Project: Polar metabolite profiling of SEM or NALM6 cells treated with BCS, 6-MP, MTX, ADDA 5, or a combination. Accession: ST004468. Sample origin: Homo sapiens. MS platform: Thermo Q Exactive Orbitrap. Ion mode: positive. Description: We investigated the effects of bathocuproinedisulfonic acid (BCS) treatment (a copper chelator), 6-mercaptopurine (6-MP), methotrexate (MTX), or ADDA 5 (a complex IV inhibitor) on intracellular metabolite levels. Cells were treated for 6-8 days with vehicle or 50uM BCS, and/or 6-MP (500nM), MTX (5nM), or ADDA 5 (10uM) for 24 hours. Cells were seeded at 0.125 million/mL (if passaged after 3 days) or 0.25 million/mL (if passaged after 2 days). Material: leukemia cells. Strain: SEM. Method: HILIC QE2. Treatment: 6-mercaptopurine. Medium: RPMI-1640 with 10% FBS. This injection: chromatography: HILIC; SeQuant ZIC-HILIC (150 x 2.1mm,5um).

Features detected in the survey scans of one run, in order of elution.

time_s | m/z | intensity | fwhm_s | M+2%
498 | 318.092 | 2.3e5 | 9 | -
498 | 347.088 | 2.0e5 | 7 | -
500 | 438.100 | 8.1e5 | 12 | -
500 | 180.087 | 6.4e5 | 15 | -
500 | 304.113 | 5.9e5 | 42 | -
500 | 300.994 | 5.4e5 | 12 | -
500 | 173.021 | 5.3e5 | 12 | -
500 | 262.103 | 4.7e5 | 20 | -
500 | 136.112 | 2.7e5 | 161 | -
500 | 88.039 | 2.5e5 | 15 | -
500 | 129.066 | 2.4e5 | 15 | -
500 | 150.066 | 2.1e5 | 7 | -
500 | 236.150 | 1.9e5 | 16 | -
500 | 413.062 | 1.5e5 | 6 | -
500 | 130.159 | 1.4e5 | 53 | -
500 | 242.077 | 1.3e5 | 13 | -
501 | 199.071 | 9.6e5 | 13 | -
501 | 305.001 | 8.6e5 | 13 | -
501 | 269.076 | 4.9e5 | 32 | -
501 | 181.061 | 4.7e5 | 13 | -
501 | 303.049 | 4.4e5 | 10 | -
501 | 373.123 | 4.0e5 | 22 | -
501 | 320.097 | 3.3e5 | 38 | -
501 | 334.113 | 3.1e5 | 34 | -
501 | 331.043 | 2.6e5 | 12 | -
501 | 361.087 | 2.3e5 | 19 | -
501 | 366.115 | 2.0e5 | 6 | -
501 | 163.050 | 1.9e5 | 10 | -
501 | 420.113 | 1.3e5 | 19 | -
503 | 190.071 | 1.0e6 | 26 | -
503 | 143.045 | 8.5e5 | 13 | -
503 | 301.102 | 3.9e5 | 34 | -
503 | 298.093 | 3.3e5 | 9 | -
503 | 125.035 | 2.4e5 | 9 | -
503 | 231.050 | 1.6e5 | 12 | -
503 | 452.103 | 1.4e5 | 18 | -
503 | 326.088 | 1.4e5 | 12 | -
503 | 332.075 | 1.4e5 | 6 | -
504 | 305.097 | 9.2e5 | 82 | -
504 | 666.131 | 6.2e5 | 12 | -
504 | 177.051 | 2.8e5 | 12 | -
504 | 290.098 | 2.3e5 | 26 | -
504 | 260.113 | 1.6e5 | 10 | -
504 | 542.107 | 1.6e5 | 10 | -
504 | 337.076 | 1.4e5 | 12 | -
504 | 273.108 | 1.3e5 | 7 | -
506 | 315.080 | 8.5e5 | 28 | -
506 | 319.124 | 6.9e5 | 16 | -
506 | 463.119 | 5.8e5 | 16 | -
506 | 282.118 | 1.8e5 | 10 | -
506 | 226.082 | 1.4e5 | 9 | -
507 | 381.053 | 3.7e5 | 13 | -
507 | 192.041 | 3.7e5 | 15 | -
507 | 381.038 | 2.1e5 | 12 | -
507 | 236.014 | 2.1e5 | 10 | -
507 | 214.082 | 1.7e5 | 18 | -
507 | 178.159 | 1.5e5 | 66 | -
509 | 276.195 | 1.1e6 | 109 | -
509 | 265.103 | 8.5e5 | 21 | -
509 | 364.098 | 4.7e5 | 6 | -
509 | 380.118 | 4.1e5 | 25 | -
509 | 445.108 | 2.4e5 | 15 | -
509 | 312.082 | 1.8e5 | 7 | -
509 | 346.088 | 1.5e5 | 6 | -
509 | 128.071 | 1.4e5 | 9 | -
510 | 261.071 | 9.4e5 | 23 | -
510 | 216.087 | 9.4e5 | 32 | -
510 | 410.082 | 8.2e5 | 15 | -
510 | 140.034 | 7.4e5 | 22 | -
510 | 204.050 | 6.3e5 | 23 | -
510 | 397.073 | 4.6e5 | 15 | -
510 | 223.092 | 4.3e5 | 28 | -
510 | 332.061 | 4.2e5 | 19 | -
510 | 356.108 | 3.7e5 | 38 | -
510 | 408.133 | 3.6e5 | 25 | -
510 | 275.134 | 3.6e5 | 15 | -
510 | 357.081 | 3.4e5 | 12 | -
510 | 349.076 | 3.2e5 | 13 | -
510 | 147.040 | 2.8e5 | 12 | -
510 | 195.061 | 2.2e5 | 60 | -
510 | 193.047 | 2.1e5 | 16 | -
510 | 160.024 | 2.1e5 | 15 | -
510 | 125.023 | 1.7e5 | 19 | -
510 | 110.024 | 1.7e5 | 28 | -
510 | 178.035 | 1.6e5 | 12 | -
512 | 415.080 | 7.8e5 | 65 | -
512 | 333.092 | 7.4e5 | 35 | -
512 | 239.066 | 7.1e5 | 32 | -
512 | 346.124 | 3.6e5 | 25 | -
512 | 345.103 | 3.0e5 | 9 | -
512 | 138.019 | 2.9e5 | 21 | -
512 | 234.077 | 2.9e5 | 15 | -
512 | 270.060 | 2.8e5 | 18 | -
512 | 362.108 | 2.7e5 | 66 | -
512 | 488.151 | 2.5e5 | 31 | -
512 | 563.110 | 2.3e5 | 9 | -
512 | 232.093 | 2.3e5 | 51 | -
512 | 338.108 | 2.2e5 | 22 | -
512 | 371.058 | 1.7e5 | 10 | -
512 | 327.081 | 1.7e5 | 7 | -
512 | 377.165 | 1.2e5 | 10 | -
513 | 288.070 | 8.2e5 | 18 | -
513 | 158.045 | 4.7e5 | 62 | -
513 | 243.061 | 4.5e5 | 15 | -
513 | 335.108 | 4.2e5 | 28 | -
513 | 200.055 | 3.1e5 | 73 | -
513 | 513.146 | 2.8e5 | 25 | -
513 | 245.113 | 2.7e5 | 22 | -
513 | 389.118 | 2.2e5 | 34 | -
513 | 242.113 | 1.8e5 | 15 | -
513 | 178.123 | 1.7e5 | 23 | -
513 | 244.043 | 1.5e5 | 9 | -
514 | 130.050 | 1.1e6 | 42 | -
514 | 142.050 | 9.2e5 | 19 | -
514 | 337.030 | 5.2e5 | 12 | -
514 | 302.098 | 5.1e5 | 19 | -
514 | 285.071 | 4.9e5 | 29 | -
514 | 286.055 | 4.7e5 | 16 | -
514 | 228.062 | 4.4e5 | 12 | -
514 | 291.082 | 4.4e5 | 22 | -
514 | 272.039 | 4.3e5 | 9 | -
514 | 346.057 | 3.1e5 | 9 | -
514 | 407.021 | 2.8e5 | 22 | -
514 | 404.129 | 2.8e5 | 63 | -
514 | 345.042 | 2.7e5 | 12 | -
514 | 349.087 | 2.6e5 | 29 | -
514 | 100.039 | 2.6e5 | 18 | -
514 | 372.139 | 2.6e5 | 28 | -
514 | 401.213 | 2.4e5 | 21 | -
514 | 366.102 | 2.1e5 | 16 | -
514 | 273.058 | 1.9e5 | 13 | -
514 | 434.093 | 1.9e5 | 57 | -
514 | 361.075 | 1.6e5 | 15 | -
514 | 233.065 | 1.6e5 | 16 | -
514 | 257.065 | 1.5e5 | 12 | -
516 | 164.055 | 1.0e6 | 28 | -
516 | 316.064 | 9.3e5 | 15 | -
516 | 143.056 | 6.0e5 | 9 | -
516 | 291.068 | 5.0e5 | 12 | -
516 | 289.054 | 5.0e5 | 22 | -
516 | 147.076 | 5.0e5 | 21 | -
516 | 176.055 | 4.9e5 | 22 | -
516 | 464.084 | 4.4e5 | 6 | -
516 | 401.068 | 4.3e5 | 15 | -
516 | 392.118 | 4.3e5 | 23 | -
516 | 469.039 | 3.7e5 | 6 | -
516 | 314.084 | 3.7e5 | 12 | -
516 | 334.075 | 3.4e5 | 16 | -
516 | 319.020 | 2.9e5 | 10 | -
516 | 354.102 | 2.8e5 | 18 | -
516 | 167.034 | 2.6e5 | 25 | -
516 | 360.092 | 2.3e5 | 20 | -
516 | 285.058 | 2.2e5 | 22 | -
516 | 124.039 | 2.2e5 | 91 | -
516 | 350.108 | 2.0e5 | 56 | -
516 | 271.043 | 2.0e5 | 26 | -
516 | 320.060 | 1.9e5 | 7 | -
516 | 246.108 | 1.8e5 | 13 | -
516 | 267.118 | 1.7e5 | 25 | -
516 | 451.119 | 1.5e5 | 50 | -
516 | 344.097 | 1.5e5 | 15 | -
516 | 364.123 | 1.5e5 | 48 | -
517 | 318.081 | 8.7e5 | 16 | -
517 | 183.076 | 7.1e5 | 16 | -
517 | 239.139 | 5.5e5 | 73 | -
517 | 280.102 | 4.4e5 | 62 | -
517 | 234.061 | 4.2e5 | 25 | -
517 | 456.070 | 4.2e5 | 16 | -
517 | 297.069 | 4.1e5 | 12 | -
517 | 189.051 | 3.9e5 | 19 | -
517 | 118.050 | 3.5e5 | 15 | -
517 | 186.040 | 3.5e5 | 19 | -
517 | 260.087 | 2.8e5 | 12 | -
517 | 364.068 | 2.1e5 | 7 | -
517 | 369.023 | 2.1e5 | 6 | -
517 | 407.081 | 1.8e5 | 16 | -
517 | 379.134 | 1.8e5 | 43 | -
517 | 316.102 | 1.8e5 | 26 | -
517 | 231.061 | 1.7e5 | 21 | -
519 | 206.102 | 1.0e6 | 23 | -
519 | 175.071 | 8.9e5 | 12 | -
519 | 128.034 | 6.7e5 | 45 | -
519 | 129.018 | 6.1e5 | 12 | -
519 | 292.113 | 5.1e5 | 23 | -
519 | 405.113 | 5.1e5 | 44 | -
519 | 144.029 | 4.5e5 | 19 | -
519 | 205.082 | 4.1e5 | 19 | -
519 | 111.008 | 3.7e5 | 13 | -
519 | 375.091 | 3.5e5 | 13 | -
519 | 378.102 | 3.3e5 | 44 | -
519 | 301.053 | 3.0e5 | 19 | -
519 | 300.070 | 3.0e5 | 28 | -
519 | 384.103 | 2.8e5 | 15 | -
519 | 365.118 | 2.5e5 | 45 | -
519 | 339.102 | 2.3e5 | 35 | -
519 | 139.039 | 2.1e5 | 47 | -
519 | 303.118 | 2.0e5 | 76 | -
519 | 352.123 | 1.8e5 | 89 | -
519 | 256.263 | 1.8e5 | 28 | -
519 | 238.082 | 1.8e5 | 32 | -
519 | 127.039 | 1.7e5 | 19 | -
519 | 312.092 | 1.7e5 | 13 | -
519 | 328.113 | 1.7e5 | 9 | -
519 | 115.039 | 1.6e5 | 12 | -
519 | 183.040 | 1.4e5 | 21 | -
520 | 349.123 | 1.1e6 | 12 | -
520 | 336.053 | 1.1e6 | 9 | -
520 | 146.045 | 1.1e6 | 18 | -
520 | 209.077 | 1.1e6 | 18 | -
520 | 210.061 | 1.0e6 | 16 | -
520 | 274.092 | 9.4e5 | 16 | -
520 | 342.043 | 8.6e5 | 10 | -
520 | 448.050 | 8.4e5 | 9 | -
520 | 177.043 | 8.2e5 | 9 | -
520 | 179.041 | 8.2e5 | 9 | -
520 | 347.058 | 7.4e5 | 12 | -
520 | 719.057 | 7.2e5 | 9 | -
520 | 393.050 | 7.0e5 | 9 | -
520 | 497.059 | 6.5e5 | 9 | -
520 | 391.053 | 6.3e5 | 9 | -
520 | 340.077 | 6.0e5 | 12 | -
520 | 285.046 | 5.9e5 | 9 | -
520 | 218.066 | 5.5e5 | 26 | -
520 | 184.024 | 5.2e5 | 12 | -
520 | 442.059 | 4.8e5 | 10 | -
520 | 157.013 | 4.8e5 | 9 | -
520 | 292.066 | 4.5e5 | 28 | -
520 | 396.113 | 4.4e5 | 15 | -
520 | 707.075 | 4.0e5 | 9 | -
520 | 283.049 | 3.6e5 | 7 | -
520 | 450.047 | 3.6e5 | 7 | -
520 | 125.071 | 3.5e5 | 88 | -
520 | 139.003 | 3.5e5 | 7 | -
520 | 182.045 | 3.4e5 | 34 | -
520 | 315.069 | 3.3e5 | 37 | -
520 | 338.341 | 3.3e5 | 21 | -
520 | 287.043 | 3.3e5 | 7 | -
520 | 274.055 | 2.7e5 | 22 | -
520 | 375.198 | 2.6e5 | 9 | -
520 | 181.037 | 2.6e5 | 6 | -
520 | 389.056 | 2.4e5 | 7 | -
520 | 172.024 | 2.3e5 | 21 | -
520 | 321.129 | 2.3e5 | 34 | -
520 | 173.044 | 2.0e5 | 28 | -
520 | 721.053 | 1.8e5 | 7 | -
520 | 174.998 | 1.8e5 | 7 | -
522 | 170.045 | 9.0e5 | 9 | -
522 | 499.056 | 8.9e5 | 9 | -
522 | 111.019 | 6.7e5 | 12 | -
522 | 310.113 | 6.6e5 | 12 | -
522 | 501.054 | 6.2e5 | 9 | -
522 | 204.064 | 6.2e5 | 10 | -
522 | 332.095 | 6.0e5 | 13 | -
522 | 366.132 | 5.5e5 | 10 | -
522 | 85.039 | 4.2e5 | 9 | -
522 | 103.058 | 3.4e5 | 13 | -
522 | 228.050 | 3.3e5 | 22 | -
522 | 395.046 | 3.2e5 | 7 | -
522 | 332.146 | 3.2e5 | 12 | -
522 | 194.085 | 2.9e5 | 89 | -
522 | 218.113 | 2.8e5 | 16 | -
522 | 146.165 | 2.6e5 | 44 | -
522 | 342.102 | 2.3e5 | 12 | -
522 | 194.118 | 2.2e5 | 57 | -
522 | 106.086 | 2.2e5 | 37 | -
522 | 207.061 | 2.1e5 | 25 | -
522 | 432.124 | 1.9e5 | 12 | -
522 | 143.034 | 1.9e5 | 13 | -
522 | 124.087 | 1.7e5 | 44 | -
522 | 398.129 | 1.5e5 | 10 | -
523 | 338.098 | 6.7e5 | 15 | -
523 | 149.035 | 6.1e5 | 16 | -
523 | 412.117 | 4.6e5 | 7 | -
523 | 124.073 | 4.2e5 | 9 | -
523 | 141.029 | 3.5e5 | 9 | -
523 | 176.092 | 2.9e5 | 10 | -
523 | 277.199 | 2.2e5 | 82 | -
523 | 310.124 | 2.2e5 | 15 | -
523 | 186.053 | 1.8e5 | 10 | -
523 | 241.022 | 1.8e5 | 7 | -
523 | 135.055 | 1.7e5 | 45 | -
523 | 151.050 | 1.7e5 | 12 | -
523 | 145.050 | 1.7e5 | 23 | -
523 | 358.073 | 1.7e5 | 32 | -
525 | 255.059 | 1.1e6 | 9 | -
525 | 179.045 | 2.6e5 | 12 | -
526 | 247.030 | 2.2e5 | 6 | -
528 | 132.059 | 2.8e5 | 10 | -
528 | 180.113 | 2.5e5 | 47 | -
528 | 151.087 | 2.0e5 | 31 | -
528 | 433.331 | 1.8e5 | 28 | -
528 | 420.318 | 1.7e5 | 32 | -
528 | 123.100 | 1.4e5 | 35 | -
528 | 581.993 | 1.4e5 | 10 | -
528 | 399.082 | 1.1e5 | 6 | -
529 | 294.109 | 5.6e5 | 13 | -
529 | 314.108 | 4.6e5 | 22 | -
529 | 199.060 | 4.2e5 | 21 | -
529 | 98.984 | 2.3e5 | 6 | -
529 | 86.096 | 1.8e5 | 7 | -
529 | 178.159 | 1.4e5 | 38 | -
529 | 97.028 | 1.4e5 | 6 | -
529 | 391.086 | 1.0e5 | 12 | -
531 | 319.063 | 9.7e5 | 34 | -
531 | 322.124 | 6.3e5 | 12 | -
531 | 213.048 | 4.3e5 | 23 | -
531 | 307.113 | 3.4e5 | 57 | -
531 | 135.096 | 2.7e5 | 13 | -
531 | 364.134 | 1.7e5 | 10 | -
531 | 270.102 | 1.6e5 | 22 | -
531 | 409.117 | 1.6e5 | 16 | -
531 | 572.117 | 1.3e5 | 12 | -
532 | 251.124 | 1.1e6 | 13 | -
532 | 124.999 | 9.4e5 | 15 | -
532 | 110.071 | 9.0e5 | 22 | -
532 | 159.076 | 6.0e5 | 15 | -
532 | 259.107 | 5.6e5 | 13 | -
532 | 113.035 | 5.2e5 | 25 | -
532 | 363.070 | 2.7e5 | 10 | -
532 | 164.091 | 2.0e5 | 21 | -
532 | 414.059 | 1.7e5 | 13 | -
532 | 385.051 | 1.4e5 | 7 | -
532 | 666.130 | 1.3e5 | 10 | -
534 | 123.040 | 3.1e5 | 25 | -
534 | 221.077 | 1.9e5 | 19 | -
534 | 211.019 | 1.9e5 | 10 | -
534 | 284.076 | 1.7e5 | 22 | -
534 | 172.133 | 1.3e5 | 26 | -
534 | 266.065 | 1.2e5 | 6 | -
534 | 189.037 | 1.2e5 | 9 | -
535 | 390.059 | 9.3e5 | 18 | -
535 | 395.015 | 2.8e5 | 22 | -
535 | 297.057 | 2.1e5 | 12 | -
535 | 355.022 | 2.1e5 | 18 | -
535 | 282.082 | 2.0e5 | 42 | -
535 | 380.167 | 1.5e5 | 22 | -
535 | 432.143 | 1.5e5 | 9 | -
535 | 314.097 | 1.2e5 | 16 | -
535 | 199.071 | 1.2e5 | 12 | -
536 | 408.113 | 8.5e5 | 26 | -
536 | 164.085 | 5.5e5 | 22 | -
536 | 309.129 | 3.6e5 | 15 | -
536 | 405.208 | 3.1e5 | 15 | -
536 | 379.098 | 2.4e5 | 19 | -
536 | 406.097 | 2.2e5 | 13 | -
536 | 428.093 | 1.7e5 | 15 | -
536 | 431.078 | 1.2e5 | 12 | -
536 | 262.103 | 1.1e5 | 7 | -
536 | 338.341 | 1.1e5 | 16 | -
536 | 377.166 | 1.1e5 | 15 | -
536 | 117.076 | 9.9e4 | 9 | -
536 | 217.129 | 9.9e4 | 7 | -
538 | 380.081 | 5.8e5 | 16 | -
538 | 322.113 | 2.7e5 | 13 | -
538 | 345.076 | 1.8e5 | 6 | -
538 | 257.065 | 1.6e5 | 16 | -
538 | 269.077 | 1.3e5 | 15 | -
538 | 513.146 | 1.2e5 | 16 | -
538 | 343.113 | 1.1e5 | 12 | -
538 | 426.123 | 1.1e5 | 15 | -
538 | 299.087 | 1.0e5 | 10 | -
538 | 290.240 | 9.5e4 | 18 | -
538 | 385.087 | 8.7e4 | 10 | -
539 | 275.076 | 1.1e6 | 34 | -
539 | 293.086 | 1.0e6 | 32 | -
539 | 334.124 | 8.3e5 | 13 | -
539 | 248.095 | 1.7e5 | 24 | -
539 | 190.050 | 1.6e5 | 28 | -
539 | 401.080 | 1.4e5 | 12 | -
539 | 182.052 | 1.3e5 | 7 | -
539 | 190.107 | 1.2e5 | 25 | -
539 | 319.113 | 1.1e5 | 13 | -
539 | 455.090 | 1.0e5 | 12 | -
539 | 136.039 | 1.0e5 | 10 | -
539 | 238.082 | 8.7e4 | 15 | -
541 | 173.056 | 9.2e5 | 25 | -
541 | 391.097 | 7.8e5 | 12 | -
541 | 419.081 | 7.8e5 | 13 | -
541 | 223.092 | 7.0e5 | 13 | -
541 | 207.098 | 5.8e5 | 13 | -
541 | 290.087 | 4.0e5 | 16 | -
541 | 119.045 | 3.6e5 | 12 | -
541 | 383.012 | 3.3e5 | 10 | -
541 | 194.052 | 2.6e5 | 12 | -
541 | 281.097 | 2.2e5 | 16 | -
541 | 285.105 | 2.1e5 | 13 | -
541 | 165.066 | 2.0e5 | 15 | -
541 | 407.129 | 1.9e5 | 31 | -
541 | 164.067 | 1.7e5 | 19 | -
541 | 156.049 | 1.5e5 | 7 | -
541 | 233.113 | 1.2e5 | 16 | -
541 | 402.114 | 9.9e4 | 7 | -
542 | 248.035 | 5.7e5 | 10 | -
542 | 72.081 | 3.4e5 | 13 | -
542 | 582.989 | 3.3e5 | 21 | -
542 | 353.118 | 2.7e5 | 26 | -
542 | 267.118 | 2.5e5 | 37 | -
542 | 379.086 | 2.5e5 | 37 | -
542 | 343.076 | 2.2e5 | 16 | -
542 | 189.196 | 2.1e5 | 21 | -
